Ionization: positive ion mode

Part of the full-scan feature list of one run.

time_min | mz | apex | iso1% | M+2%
4.91 | 400.268 | 2.1e3 | - | -
4.92 | 463.260 | 2.5e3 | - | -
4.92 | 216.947 | 2.4e3 | - | -
4.92 | 318.299 | 2.4e3 | - | -
4.92 | 261.110 | 3.4e3 | - | -
4.92 | 149.082 | 2.7e3 | - | -
4.92 | 239.032 | 2.1e3 | - | -
4.92 | 84.011 | 2.0e3 | - | -
4.93 | 413.273 | 2.0e3 | - | -
4.94 | 165.990 | 2.6e3 | - | -
4.94 | 191.942 | 2.2e3 | - | -
4.94 | 925.510 | 2.1e3 | - | -
4.94 | 412.776 | 2.4e3 | - | -
4.94 | 148.088 | 2.0e3 | - | -
4.95 | 787.599 | 2.0e3 | - | -
4.96 | 126.993 | 6.3e3 | - | -
4.96 | 761.585 | 4.8e3 | - | -
4.96 | 782.562 | 2.3e3 | - | -
4.96 | 260.922 | 2.0e3 | - | -
4.97 | 144.981 | 5.2e3 | - | -
4.97 | 241.976 | 3.3e3 | - | -
4.97 | 478.327 | 2.6e3 | - | -
4.97 | 290.941 | 2.6e3 | - | -
4.97 | 703.566 | 2.3e3 | - | -
4.97 | 229.942 | 2.0e3 | - | -
4.97 | 218.151 | 7.2e3 | - | -
4.97 | 219.899 | 4.3e3 | - | -
4.97 | 385.309 | 4.1e3 | - | -
4.97 | 149.024 | 3.4e3 | - | -
4.97 | 217.104 | 3.0e3 | - | -
4.97 | 165.986 | 2.6e3 | - | -
4.97 | 249.918 | 2.5e3 | - | -
4.98 | 788.606 | 2.5e3 | - | -
4.98 | 753.554 | 2.1e3 | - | -
4.98 | 810.590 | 2.0e3 | - | -
4.98 | 169.978 | 3.0e3 | - | -
4.99 | 245.917 | 2.6e3 | - | -
4.99 | 577.515 | 2.1e3 | - | -
4.99 | 278.027 | 4.2e3 | - | -
4.99 | 257.975 | 2.3e3 | - | -
5.00 | 790.554 | 3.5e3 | - | -
5.00 | 390.967 | 3.1e3 | - | -
5.00 | 216.950 | 2.5e3 | - | -
5.00 | 218.974 | 4.3e3 | - | -
5.00 | 219.896 | 3.8e3 | - | -
5.01 | 288.255 | 2.6e3 | - | -
5.01 | 236.070 | 2.5e3 | - | -
5.01 | 316.928 | 7.9e3 | - | -
5.01 | 100.111 | 7.0e3 | - | -
5.01 | 212.075 | 3.3e3 | - | -
5.01 | 279.911 | 2.4e3 | - | -
5.02 | 173.929 | 3.3e3 | - | -
5.02 | 169.975 | 3.2e3 | - | -
5.02 | 272.257 | 3.2e3 | - | -
5.02 | 260.922 | 2.4e3 | - | -
5.02 | 186.956 | 2.0e3 | - | -
5.02 | 229.942 | 2.0e3 | - | -
5.03 | 126.996 | 6.1e3 | - | -
5.03 | 302.927 | 2.7e3 | - | -
5.03 | 216.086 | 3.3e3 | - | -
5.04 | 219.899 | 3.7e3 | - | -
5.04 | 478.331 | 2.8e3 | - | -
5.05 | 606.547 | 2.2e3 | - | -
5.05 | 786.598 | 4.1e3 | - | -
5.05 | 289.927 | 2.5e3 | - | -
5.06 | 225.911 | 4.5e3 | - | -
5.06 | 400.273 | 2.3e3 | - | -
5.06 | 354.283 | 2.0e3 | - | -
5.06 | 758.561 | 5.0e3 | - | -
5.06 | 256.954 | 4.0e3 | - | -
5.06 | 257.975 | 2.2e3 | - | -
5.06 | 752.554 | 2.0e3 | - | -
5.07 | 236.999 | 7.7e3 | - | -
5.07 | 436.287 | 4.4e3 | - | -
5.07 | 241.976 | 3.3e3 | - | -
5.07 | 233.077 | 2.7e3 | - | -
5.07 | 240.965 | 2.0e3 | - | -
5.08 | 603.532 | 3.3e3 | - | -
5.08 | 156.984 | 2.9e3 | - | -
5.08 | 191.941 | 2.0e3 | - | -
5.08 | 137.987 | 3.4e3 | - | -
5.08 | 297.872 | 2.6e3 | - | -
5.08 | 759.566 | 2.4e3 | - | -
5.08 | 158.154 | 2.2e3 | - | -
5.08 | 787.601 | 2.1e3 | - | -
5.09 | 301.073 | 4.0e3 | - | -
5.09 | 344.877 | 2.1e3 | - | -
5.10 | 98.961 | 5.2e3 | - | -
5.10 | 218.151 | 6.8e3 | - | -
5.10 | 125.086 | 4.2e3 | - | -
5.11 | 313.357 | 3.2e3 | - | -
5.11 | 257.979 | 2.0e3 | - | -
5.12 | 219.896 | 3.7e3 | - | -
5.12 | 260.922 | 2.1e3 | - | -
5.12 | 577.517 | 2.2e3 | - | -
5.12 | 606.556 | 2.2e3 | - | -
5.14 | 214.250 | 3.7e3 | - | -
5.14 | 216.086 | 2.6e3 | - | -
5.14 | 329.231 | 2.5e3 | - | -
5.14 | 233.077 | 2.4e3 | - | -
